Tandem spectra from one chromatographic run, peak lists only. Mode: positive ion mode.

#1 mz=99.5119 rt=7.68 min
over 33%: 97.0088,98.0069
8 to 33%: 78.9987
up to 8%: 88.0037,93.9990,97.0978,89.0029

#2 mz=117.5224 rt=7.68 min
over 33%: 94.9429,76.9345,93.9631,75.9337,104.9404,112.9298,74.9318
8 to 33%: 85.9421

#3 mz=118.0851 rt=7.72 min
over 33%: 118.0841
8 to 33%: 76.9334,94.9445
up to 8%: 112.9667

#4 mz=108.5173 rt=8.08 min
over 33%: 97.0081,107.0063,93.0525,106.0152

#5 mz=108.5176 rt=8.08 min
over 33%: 97.0090,93.0550,92.0512

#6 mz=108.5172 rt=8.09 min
over 33%: 88.0019,97.0090,95.0107,87.0091,107.0122,78.9983,92.9396

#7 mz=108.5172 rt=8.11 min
over 33%: 106.0146,88.0018,98.0167,96.0083
8 to 33%: 97.0062

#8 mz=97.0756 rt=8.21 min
over 33%: 97.0747
up to 8%: 97.0348

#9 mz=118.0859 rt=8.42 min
over 33%: 118.0876
8 to 33%: 76.9333,75.0573
up to 8%: 76.9182

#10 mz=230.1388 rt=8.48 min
over 33%: 230.1409
8 to 33%: 149.0788,189.1152,172.0860,84.0482,190.8998,200.0832,135.9662,182.8937,146.0739,184.8888,188.0862,124.0885,148.0752

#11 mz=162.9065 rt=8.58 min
over 33%: 152.9663,145.9460,82.0643,149.0999,121.0748,147.0798,148.0869,118.9525,151.9832,144.9680,122.0703,123.0886,132.9616
8 to 33%: 116.9701

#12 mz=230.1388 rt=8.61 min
over 33%: 230.1410
8 to 33%: 188.0907,149.0711,189.0551,121.0328,148.0829
up to 8%: 136.0877,228.2635,161.0326,174.1007,184.8839,203.0531,121.0719,168.0491,191.0865,203.1462

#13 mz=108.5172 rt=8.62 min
over 33%: 80.0501,106.0146

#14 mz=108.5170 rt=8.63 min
over 33%: 108.5154,106.0148,97.5116

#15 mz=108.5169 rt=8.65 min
over 33%: 106.0131,80.9386,83.0599,107.0117

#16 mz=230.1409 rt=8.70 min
over 33%: 230.1375
8 to 33%: 165.9687,189.1147,185.1220,153.1020,188.1024,182.1024,174.0973,208.9134,212.1145,190.1171,118.9656,190.9008,146.0798,126.0891,184.8788,198.0919,191.1026,187.1100,215.1526
up to 8%: 214.0771,167.9534,211.1282,211.1066

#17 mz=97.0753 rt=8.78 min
over 33%: 97.0755
8 to 33%: 96.0555

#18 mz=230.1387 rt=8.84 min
over 33%: 230.1390
8 to 33%: 184.8876,189.1162,148.0826,165.9657,214.1548,123.1089,190.1212,171.0040,190.8990,188.1255,177.1113,182.0895,202.1282
up to 8%: 215.0779,211.0860,149.0681,185.8880,213.1382,185.0695,228.2659,173.0869,213.0559

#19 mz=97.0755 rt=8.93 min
over 33%: 97.0762
8 to 33%: 96.0444
up to 8%: 97.0086

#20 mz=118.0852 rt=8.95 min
over 33%: 118.0853
up to 8%: 95.9440

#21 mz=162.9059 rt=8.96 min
over 33%: 124.0713,83.0607,133.9771,142.9824,135.0920,152.9712,123.0893,94.0653,135.9656,132.9668,82.0637,120.0797
8 to 33%: 145.9857,109.0767,162.9088

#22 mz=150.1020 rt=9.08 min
over 33%: 150.1050
8 to 33%: 109.0727,122.0813,80.9470,111.0552,107.0559,118.9634,106.0604,132.0467,133.0316,84.0620,108.0739

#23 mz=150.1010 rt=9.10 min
over 33%: 150.1028
8 to 33%: 109.0698,110.0833,123.0998,107.9299,90.9761,134.0719,133.0634

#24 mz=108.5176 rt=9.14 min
over 33%: 93.0426,80.9349,82.0615,93.0624

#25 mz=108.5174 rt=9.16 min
over 33%: 93.0602

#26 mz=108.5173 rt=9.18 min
over 33%: 93.9559,93.0444

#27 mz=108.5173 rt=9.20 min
over 33%: 87.0049,92.0527

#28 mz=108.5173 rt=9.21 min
over 33%: 97.0136

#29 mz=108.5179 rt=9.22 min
over 33%: 92.0473,93.0369

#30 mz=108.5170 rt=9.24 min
over 33%: 81.0391,81.0682,82.0555

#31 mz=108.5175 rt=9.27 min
over 33%: 92.0515,93.0595

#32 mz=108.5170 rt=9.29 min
over 33%: 82.0667,97.0075,83.0602,90.9004,79.0559

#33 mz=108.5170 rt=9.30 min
over 33%: 108.0799
8 to 33%: 107.9641,108.0538

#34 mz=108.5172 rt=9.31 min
over 33%: 105.0140,107.0126,92.0495

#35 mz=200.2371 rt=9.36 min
over 33%: 145.0784,156.0606,177.9783,118.0048,140.1034,147.0915,162.0830,158.0982,155.1063,160.1093,162.1091,82.9470,86.1024,154.0963,156.0786,171.0847,116.9721,123.0750,173.0502,157.8103,161.1070,159.1108,87.9759,158.9578

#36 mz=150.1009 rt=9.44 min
over 33%: 150.1007
8 to 33%: 133.0734,134.0754,110.0801,109.0731,132.0688,108.9592
up to 8%: 124.0872,108.0475,116.9602,136.0916,82.9432,107.0623,92.0443

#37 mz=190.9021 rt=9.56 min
over 33%: 109.0773,151.0727,111.0866,174.0768,125.9400,150.0926,133.0434,178.8661,149.0747,182.9998
8 to 33%: 161.1025,164.0826,173.0512

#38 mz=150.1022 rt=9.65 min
over 33%: 150.1004
8 to 33%: 82.9442,122.1095,132.0807,80.9474,109.0742,111.0653,133.0850,131.0662,132.0583,135.0927,110.0364,123.0874,93.0677
up to 8%: 108.9035,110.0702,123.0512,124.0854,134.0740

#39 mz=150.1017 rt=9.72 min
over 33%: 80.9468,124.0923,133.0785,91.0586,109.0768,110.0709,122.0751,110.0831,116.9756,82.9444,91.0307,131.0378

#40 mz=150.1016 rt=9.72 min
over 33%: 150.0997,110.0691
8 to 33%: 109.0816,110.0855,133.0791,134.0739,96.0806,135.0638,124.0862,74.9356,118.9670,82.0665,136.0998
up to 8%: 107.0602,80.9483,135.0846,148.0846

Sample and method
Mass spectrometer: maXis 4G
Run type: blank
Study: AMG Bloom Attack
Keywords: bacteria, cultures, bloom
